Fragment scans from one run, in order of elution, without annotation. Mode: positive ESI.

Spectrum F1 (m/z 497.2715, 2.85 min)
weak (≤ 25 %):
156.082, 188.109, 226.120, 299.164
strong (> 25 %):
127.084, 155.079, 169.132, 187.106, 236.144, 244.127

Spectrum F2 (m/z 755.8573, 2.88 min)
weak (≤ 25 %):
258.136, 368.165, 388.182, 614.279, 615.265, 675.001
strong (> 25 %):
155.079, 229.118, 230.123, 286.138

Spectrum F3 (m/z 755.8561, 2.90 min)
weak (≤ 25 %):
230.122, 275.174, 286.141, 292.102, 552.221, 567.209, 567.242, 753.382
strong (> 25 %):
229.117, 430.189

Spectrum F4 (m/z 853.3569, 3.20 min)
weak (≤ 25 %):
253.119, 300.119, 353.141, 389.179, 408.193, 448.177, 536.231, 688.280, 689.271
strong (> 25 %):
407.192

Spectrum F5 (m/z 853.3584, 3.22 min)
weak (≤ 25 %):
242.108, 253.111, 407.248, 408.194, 429.164, 447.178, 688.281, 807.994, 853.357
strong (> 25 %):
407.192

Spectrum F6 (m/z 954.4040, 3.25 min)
weak (≤ 25 %):
472.230, 477.231, 508.309, 527.223, 609.868, 702.299, 738.326
strong (> 25 %):
508.242, 509.245, 954.409

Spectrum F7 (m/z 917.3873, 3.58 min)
strong (> 25 %):
219.140, 231.750, 250.133, 391.199, 392.202, 459.199, 608.262, 697.124, 736.319, 917.380

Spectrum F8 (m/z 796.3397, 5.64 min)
weak (≤ 25 %):
140.062, 211.085, 367.246, 399.076, 405.795, 409.218, 409.254, 411.166
strong (> 25 %):
409.163, 410.162

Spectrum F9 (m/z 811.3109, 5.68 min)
weak (≤ 25 %):
193.049, 201.122, 272.085, 332.782, 378.897, 424.884, 427.135, 510.923
strong (> 25 %):
425.139, 426.141

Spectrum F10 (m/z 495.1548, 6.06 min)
weak (≤ 25 %):
84.076, 93.071, 247.063, 303.142, 313.304, 439.259, 440.208, 447.333
strong (> 25 %):
437.195, 438.198

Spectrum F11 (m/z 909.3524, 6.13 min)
weak (≤ 25 %):
471.164, 491.137, 492.130, 496.152, 497.144, 500.164
strong (> 25 %):
437.192, 438.194, 495.154, 499.160

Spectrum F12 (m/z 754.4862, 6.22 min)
weak (≤ 25 %):
335.336, 357.774, 368.113, 406.163, 438.272, 439.202, 506.364, 721.462
strong (> 25 %):
437.193, 438.200

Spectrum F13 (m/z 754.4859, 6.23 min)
weak (≤ 25 %):
177.049, 184.070, 200.103, 407.290, 420.951, 433.172, 439.196, 685.209
strong (> 25 %):
437.192, 438.196

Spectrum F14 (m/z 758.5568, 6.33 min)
weak (≤ 25 %):
177.112, 185.077, 313.051, 415.236, 453.163, 573.167, 616.257, 673.005, 693.294
strong (> 25 %):
184.071

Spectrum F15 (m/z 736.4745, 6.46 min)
weak (≤ 25 %):
128.954, 155.101, 302.806, 351.888, 524.079, 597.851, 637.720
strong (> 25 %):
184.072, 437.191, 438.200

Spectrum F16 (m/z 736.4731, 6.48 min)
weak (≤ 25 %):
211.142, 242.903, 322.263, 345.215, 435.273, 510.856, 575.796
strong (> 25 %):
184.071, 437.192, 438.195

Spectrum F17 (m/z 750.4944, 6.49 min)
weak (≤ 25 %):
123.114, 184.075, 223.027, 264.263, 450.298, 634.015, 710.308
strong (> 25 %):
451.208, 452.209, 453.206

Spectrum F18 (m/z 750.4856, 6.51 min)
weak (≤ 25 %):
133.084, 184.076, 335.223, 543.162, 590.186, 635.693, 642.971, 701.309
strong (> 25 %):
451.206, 452.211

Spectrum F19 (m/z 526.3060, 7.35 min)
weak (≤ 25 %):
98.980, 124.937, 167.978, 185.984, 308.289, 342.306, 466.237
strong (> 25 %):
184.073, 341.304, 465.239

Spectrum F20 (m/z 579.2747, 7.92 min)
weak (≤ 25 %):
79.000, 119.086, 122.066, 176.066, 209.068, 235.051, 239.107, 239.230, 561.272
strong (> 25 %):
579.272

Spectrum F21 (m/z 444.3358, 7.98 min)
weak (≤ 25 %):
112.113, 143.078, 172.124, 185.127, 252.094, 265.016, 273.202, 303.269, 313.209
strong (> 25 %):
444.336

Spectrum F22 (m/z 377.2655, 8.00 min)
strong (> 25 %):
91.053, 107.056, 109.067, 111.052, 135.082, 163.114, 171.117, 182.082, 185.135, 269.224

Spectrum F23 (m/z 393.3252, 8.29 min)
weak (≤ 25 %):
123.116, 128.091, 137.058, 184.072, 187.091, 195.087, 254.746, 264.268, 286.254
strong (> 25 %):
393.325

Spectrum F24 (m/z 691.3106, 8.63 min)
weak (≤ 25 %):
133.897, 144.073, 177.109, 279.237, 333.246, 335.259, 379.291, 506.314, 549.490
strong (> 25 %):
691.311

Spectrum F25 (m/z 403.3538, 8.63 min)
strong (> 25 %):
95.080, 125.004, 133.100, 145.128, 159.115, 182.083, 184.071, 185.132, 247.238, 385.342

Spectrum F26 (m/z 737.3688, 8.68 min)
weak (≤ 25 %):
124.998, 185.076, 379.283, 549.488, 581.259, 637.302, 638.295, 734.569
strong (> 25 %):
101.069, 184.070

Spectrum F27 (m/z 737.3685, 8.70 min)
weak (≤ 25 %):
86.095, 101.068, 263.201, 380.284, 482.282, 550.500, 581.251, 637.305, 735.516
strong (> 25 %):
184.073

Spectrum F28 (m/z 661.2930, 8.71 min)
weak (≤ 25 %):
120.001, 184.068, 223.984, 250.207, 264.264, 379.276, 405.178, 439.198, 501.437
strong (> 25 %):
659.288

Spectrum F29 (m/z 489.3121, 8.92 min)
weak (≤ 25 %):
86.093, 114.053, 195.126, 210.098, 213.067, 346.298, 363.114, 447.168, 486.346
strong (> 25 %):
489.312

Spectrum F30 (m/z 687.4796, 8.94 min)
weak (≤ 25 %):
184.106, 317.229, 335.221, 549.485, 617.506, 684.517, 685.528
strong (> 25 %):
184.073, 685.456, 687.481

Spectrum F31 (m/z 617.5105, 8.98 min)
weak (≤ 25 %):
115.034, 201.032, 217.091, 223.203, 301.213, 324.003, 339.287, 480.433, 615.418
strong (> 25 %):
617.507

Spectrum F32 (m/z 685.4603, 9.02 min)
weak (≤ 25 %):
107.082, 164.009, 176.059, 182.084, 313.276, 337.275, 353.234, 373.232, 533.423
strong (> 25 %):
685.463

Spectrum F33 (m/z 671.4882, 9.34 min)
weak (≤ 25 %):
97.101, 161.145, 170.114, 219.105, 291.190, 312.092, 334.235, 375.241, 668.449
strong (> 25 %):
671.483

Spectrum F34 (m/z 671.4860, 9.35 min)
weak (≤ 25 %):
235.183, 258.184, 301.211, 313.280, 315.190, 319.221, 450.349, 652.331, 669.473
strong (> 25 %):
671.484

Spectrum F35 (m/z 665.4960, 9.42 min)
weak (≤ 25 %):
95.081, 282.275, 409.257, 551.322, 662.477, 663.472
strong (> 25 %):
264.266, 265.268, 495.263, 665.498

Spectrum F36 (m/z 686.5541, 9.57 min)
strong (> 25 %):
95.084, 227.125, 229.144, 269.171, 277.218, 339.287, 340.288, 351.251, 493.388, 533.418

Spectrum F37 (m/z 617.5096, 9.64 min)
weak (≤ 25 %):
129.056, 132.095, 238.253, 289.219, 329.236, 344.104, 415.378, 574.507, 615.504
strong (> 25 %):
617.513

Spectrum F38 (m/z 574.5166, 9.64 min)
weak (≤ 25 %):
117.090, 184.071, 188.101, 245.117, 309.068, 313.274, 469.352, 571.412, 572.453
strong (> 25 %):
574.515

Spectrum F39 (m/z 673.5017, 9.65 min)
weak (≤ 25 %):
105.068, 317.208, 318.201, 329.242, 669.464, 670.610, 671.618
strong (> 25 %):
670.473, 671.482, 673.496

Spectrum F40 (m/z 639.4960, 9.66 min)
weak (≤ 25 %):
123.118, 138.063, 159.120, 264.267, 265.253, 265.277, 313.270, 462.337, 636.542
strong (> 25 %):
639.494

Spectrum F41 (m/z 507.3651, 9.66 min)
weak (≤ 25 %):
85.953, 123.116, 135.114, 174.155, 195.098, 196.111, 314.284, 440.148
strong (> 25 %):
313.275, 507.365

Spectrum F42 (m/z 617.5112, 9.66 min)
weak (≤ 25 %):
108.042, 116.886, 126.067, 135.111, 213.123, 329.242, 369.129, 377.271, 615.580
strong (> 25 %):
617.513

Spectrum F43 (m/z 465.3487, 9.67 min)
weak (≤ 25 %):
195.096, 198.078, 406.293, 423.304, 424.311, 465.344
strong (> 25 %):
326.303, 377.295, 378.298, 405.292

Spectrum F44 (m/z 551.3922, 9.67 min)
weak (≤ 25 %):
177.110, 211.093, 252.270, 265.271, 282.280, 516.515, 534.523, 549.407
strong (> 25 %):
264.268, 551.389

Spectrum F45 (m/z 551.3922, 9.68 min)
weak (≤ 25 %):
102.068, 133.085, 252.268, 265.270, 534.527, 549.374, 549.408
strong (> 25 %):
264.267, 282.277, 551.392

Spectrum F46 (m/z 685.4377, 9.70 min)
weak (≤ 25 %):
197.849, 267.268, 277.212, 321.275, 339.288, 493.381, 633.499, 683.449
strong (> 25 %):
275.210, 685.436

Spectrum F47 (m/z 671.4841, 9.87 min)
weak (≤ 25 %):
149.133, 151.069, 203.140, 313.269, 319.221, 364.218, 668.466, 668.563
strong (> 25 %):
669.468, 671.481

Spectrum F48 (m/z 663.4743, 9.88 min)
weak (≤ 25 %):
149.132
strong (> 25 %):
99.079, 117.015, 253.266, 264.267, 265.271, 278.219, 313.273, 661.470, 663.478

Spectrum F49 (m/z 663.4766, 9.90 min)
weak (≤ 25 %):
227.123, 409.258, 660.453
strong (> 25 %):
264.266, 282.277, 495.257, 503.505, 551.331, 661.456, 663.478

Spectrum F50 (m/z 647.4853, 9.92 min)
weak (≤ 25 %):
252.270, 253.271, 265.277, 277.213, 301.214, 503.403
strong (> 25 %):
264.268, 644.457, 645.476, 647.488

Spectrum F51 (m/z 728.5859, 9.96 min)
weak (≤ 25 %):
95.047, 97.097, 104.111, 221.141, 517.398, 589.524, 726.568
strong (> 25 %):
133.082, 184.073, 341.307

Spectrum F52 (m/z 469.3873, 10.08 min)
weak (≤ 25 %):
97.064, 140.142, 244.878, 308.327, 310.216, 316.342, 368.343, 382.312, 467.421
strong (> 25 %):
469.385

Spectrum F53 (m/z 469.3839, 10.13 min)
weak (≤ 25 %):
86.097, 155.083, 165.090, 173.080, 184.088, 199.185, 251.930, 317.241, 380.285
strong (> 25 %):
469.384

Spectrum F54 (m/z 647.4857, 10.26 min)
weak (≤ 25 %):
264.268, 310.216, 313.274, 335.212, 336.217, 391.247, 392.245, 644.524, 645.472
strong (> 25 %):
647.485

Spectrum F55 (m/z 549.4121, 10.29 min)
weak (≤ 25 %):
179.806, 243.157, 252.155, 264.267, 281.295, 296.268, 311.215, 433.321, 509.497
strong (> 25 %):
549.410

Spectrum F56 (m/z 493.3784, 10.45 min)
weak (≤ 25 %):
195.087, 309.106, 388.345, 451.331, 452.336, 490.445
strong (> 25 %):
405.325, 406.329, 433.318, 434.322

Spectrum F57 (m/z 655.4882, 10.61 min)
weak (≤ 25 %):
119.082, 123.113, 240.233, 309.281, 319.224, 337.270, 375.248, 467.365, 653.496
strong (> 25 %):
655.490

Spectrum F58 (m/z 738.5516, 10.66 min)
weak (≤ 25 %):
86.093, 164.006, 184.071, 185.078, 376.229, 457.223, 598.500, 615.494, 656.492
strong (> 25 %):
738.549

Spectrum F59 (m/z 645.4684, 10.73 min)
weak (≤ 25 %):
81.066, 313.272, 331.180, 333.202, 335.218, 351.252, 613.464, 627.466, 643.532
strong (> 25 %):
645.469

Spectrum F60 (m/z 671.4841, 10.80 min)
weak (≤ 25 %):
123.118, 188.101, 248.177, 282.277, 312.334, 349.228, 560.892, 611.937
strong (> 25 %):
669.465, 671.486

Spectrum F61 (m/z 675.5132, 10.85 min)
weak (≤ 25 %):
124.084, 137.060, 229.146, 333.199, 341.300, 615.494, 617.503
strong (> 25 %):
672.488, 673.501, 675.514

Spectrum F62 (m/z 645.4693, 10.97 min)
weak (≤ 25 %):
220.157, 238.217, 264.264
strong (> 25 %):
313.271, 331.187, 391.244, 642.515, 643.446, 643.518, 645.475

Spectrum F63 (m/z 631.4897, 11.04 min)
weak (≤ 25 %):
81.067, 90.973, 109.098, 111.122, 162.047, 339.280, 486.992, 629.608
strong (> 25 %):
629.473, 631.487

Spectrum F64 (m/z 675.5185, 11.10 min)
weak (≤ 25 %):
333.203, 335.223, 336.224, 341.308, 348.322, 565.418, 605.455, 672.491, 673.506
strong (> 25 %):
675.523

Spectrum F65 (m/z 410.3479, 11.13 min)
weak (≤ 25 %):
142.034, 310.220, 312.198, 324.270, 343.210, 350.258, 351.215, 363.219, 370.277
strong (> 25 %):
410.347

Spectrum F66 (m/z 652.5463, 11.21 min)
strong (> 25 %):
243.212, 253.276, 261.222, 262.220, 313.281, 337.276, 588.528, 589.528, 649.503, 652.543

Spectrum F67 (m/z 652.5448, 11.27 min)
strong (> 25 %):
107.045, 201.115, 261.219, 265.269, 335.251, 337.272, 339.285, 588.530, 649.503, 650.487

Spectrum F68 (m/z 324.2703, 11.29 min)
weak (≤ 25 %):
99.012, 112.021, 113.025, 126.037, 147.091, 210.083, 267.156, 278.139, 292.703
strong (> 25 %):
324.269

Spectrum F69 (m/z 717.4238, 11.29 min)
weak (≤ 25 %):
101.098, 137.094, 151.111, 441.210, 575.501, 577.513, 589.529
strong (> 25 %):
497.280, 498.281, 717.421

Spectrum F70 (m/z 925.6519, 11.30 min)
weak (≤ 25 %):
291.328, 351.198, 462.324, 463.195, 463.447, 465.344, 922.001, 923.021
strong (> 25 %):
463.330, 464.334

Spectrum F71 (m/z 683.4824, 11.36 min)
weak (≤ 25 %):
203.132, 239.094, 264.264, 355.070, 360.031
strong (> 25 %):
359.025, 429.090, 615.493, 616.499, 681.509

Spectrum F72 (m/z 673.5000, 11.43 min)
weak (≤ 25 %):
119.009, 162.993, 166.132, 278.167, 290.285, 341.311, 615.494, 617.500, 641.503
strong (> 25 %):
673.502

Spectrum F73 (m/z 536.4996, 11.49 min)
weak (≤ 25 %):
75.047, 225.040, 234.150, 240.095, 250.248, 263.256, 281.052, 299.059
strong (> 25 %):
262.250, 282.279

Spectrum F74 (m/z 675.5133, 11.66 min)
weak (≤ 25 %):
145.087, 277.254, 333.203, 436.358, 607.315, 671.484, 672.484, 673.633
strong (> 25 %):
673.497, 675.511

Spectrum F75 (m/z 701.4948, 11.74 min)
weak (≤ 25 %):
83.046, 119.083, 278.176, 288.947, 670.422
strong (> 25 %):
184.072, 631.500, 633.501, 634.510, 699.508

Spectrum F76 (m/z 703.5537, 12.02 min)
weak (≤ 25 %):
123.116, 227.137, 647.372, 700.579, 701.533
strong (> 25 %):
184.071, 228.151, 645.369, 646.370, 703.559

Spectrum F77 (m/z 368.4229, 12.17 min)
weak (≤ 25 %):
97.097, 129.069, 135.117, 147.120, 159.115, 176.067, 242.126, 259.240, 309.118
strong (> 25 %):
368.423

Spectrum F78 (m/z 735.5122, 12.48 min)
weak (≤ 25 %):
120.964, 167.004, 215.145, 423.246, 649.663, 667.621, 669.529
strong (> 25 %):
184.073, 667.525, 668.529

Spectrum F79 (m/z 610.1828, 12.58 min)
weak (≤ 25 %):
264.268, 281.049, 356.071, 400.985
strong (> 25 %):
149.044, 221.084, 239.094, 285.009, 299.061, 355.069

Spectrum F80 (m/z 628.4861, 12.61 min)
weak (≤ 25 %):
132.097, 166.091, 210.185, 250.258, 251.051, 459.120, 497.364, 562.523
strong (> 25 %):
560.499, 561.501

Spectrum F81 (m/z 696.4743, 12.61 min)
weak (≤ 25 %):
119.091, 132.102, 135.126, 321.197, 456.194, 562.527, 694.557, 694.633
strong (> 25 %):
560.499, 561.495

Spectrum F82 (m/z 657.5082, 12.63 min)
weak (≤ 25 %):
127.147, 233.029, 317.206, 318.193, 337.283, 560.520, 590.509, 603.520
strong (> 25 %):
341.305, 657.507

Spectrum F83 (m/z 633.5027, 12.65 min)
weak (≤ 25 %):
119.084, 191.144, 321.238, 351.250, 508.418, 561.500, 631.519, 631.586
strong (> 25 %):
562.501, 633.505

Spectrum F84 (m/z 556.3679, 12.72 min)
strong (> 25 %):
161.132, 171.113, 226.957, 284.290, 359.054, 379.207, 553.473, 553.553, 553.623, 554.423

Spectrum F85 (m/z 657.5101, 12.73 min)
strong (> 25 %):
105.064, 130.164, 137.092, 159.117, 317.207, 319.357, 339.290, 342.297, 603.546, 657.512

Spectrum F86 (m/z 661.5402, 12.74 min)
weak (≤ 25 %):
85.097, 181.155, 264.232, 264.270, 282.279, 351.167, 381.050, 659.588, 661.537
strong (> 25 %):
659.528

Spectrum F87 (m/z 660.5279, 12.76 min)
weak (≤ 25 %):
120.096, 226.953, 292.234, 320.236, 561.010
strong (> 25 %):
264.271, 282.279, 657.517, 658.526, 660.528

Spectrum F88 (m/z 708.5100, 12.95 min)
weak (≤ 25 %):
591.487, 609.396
strong (> 25 %):
495.264, 551.327, 552.328, 607.390, 608.391, 639.502, 663.453, 664.453

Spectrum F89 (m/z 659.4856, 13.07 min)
weak (≤ 25 %):
364.299, 383.146, 459.317, 552.333, 591.499, 592.502
strong (> 25 %):
439.203, 495.266, 551.327, 607.389

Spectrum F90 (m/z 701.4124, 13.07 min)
weak (≤ 25 %):
133.082, 292.114, 488.433, 519.240, 603.541, 645.520, 699.450, 699.589, 701.411
strong (> 25 %):
184.073

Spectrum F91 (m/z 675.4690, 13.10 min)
weak (≤ 25 %):
133.082, 383.139, 409.782, 496.281, 542.534, 617.510
strong (> 25 %):
495.264, 551.332, 607.392, 663.449

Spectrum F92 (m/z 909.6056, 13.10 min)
weak (≤ 25 %):
106.949, 242.157, 245.148, 246.121, 248.166, 283.032, 783.574
strong (> 25 %):
124.083, 247.166, 344.865

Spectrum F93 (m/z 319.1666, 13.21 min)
weak (≤ 25 %):
107.054, 122.079, 184.088, 184.885, 212.108, 217.176, 278.139
strong (> 25 %):
213.111, 237.113, 319.166

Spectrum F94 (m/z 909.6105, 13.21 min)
weak (≤ 25 %):
206.142, 246.239, 248.170, 283.022, 704.573, 780.567, 782.539, 839.657
strong (> 25 %):
124.085, 247.165

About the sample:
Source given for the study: Homo sapiens
Acquired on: maXis
Preparation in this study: Sputum-derived communities cultured in tubes, sectioned by depth, extracted with solvent; LC-MS/MS on a Bruker maXis.
Material: sputum culture section
Project: 3D WinCF Tubes
Tags: cystic fibrosis
Repository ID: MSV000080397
